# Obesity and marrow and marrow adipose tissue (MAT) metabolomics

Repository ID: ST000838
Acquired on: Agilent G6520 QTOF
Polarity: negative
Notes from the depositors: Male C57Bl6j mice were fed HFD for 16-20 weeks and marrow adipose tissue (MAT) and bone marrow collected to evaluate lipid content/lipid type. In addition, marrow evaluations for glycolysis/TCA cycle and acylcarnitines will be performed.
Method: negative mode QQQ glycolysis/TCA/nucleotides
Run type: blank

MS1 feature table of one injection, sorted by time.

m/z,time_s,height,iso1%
316.065,261,1.1e3,-
180.993,261,8.0e2,-
259.920,261,5.6e2,-
513.290,262,6.1e2,-
135.895,263,6.8e2,-
199.169,263,5.7e2,-
241.216,264,8.1e2,-
253.017,265,7.8e2,-
313.910,265,7.8e2,-
143.108,266,1.1e3,-
388.137,266,7.6e2,-
275.104,266,7.0e2,-
624.327,266,5.6e2,-
235.923,267,5.9e2,-
330.974,269,8.8e2,-
297.028,269,8.7e2,-
198.955,270,9.5e2,-
389.126,270,6.8e2,-
211.932,271,1.2e3,-
365.029,271,7.0e2,-
343.111,271,5.5e2,-
513.295,273,6.3e2,-
331.921,273,6.1e2,-
347.090,274,8.6e2,-
253.021,274,7.7e2,-
304.067,274,6.9e2,-
230.987,275,9.5e2,-
486.253,275,8.0e2,-
503.277,276,7.7e2,-
502.261,277,6.2e2,-
250.982,278,9.5e2,-
280.985,278,7.9e2,-
529.287,278,6.3e2,56
116.072,278,6.1e2,-
297.030,279,8.7e2,-
275.107,279,8.1e2,-
370.870,279,7.3e2,-
472.253,279,6.3e2,-
136.934,279,6.3e2,-
289.101,279,5.8e2,-
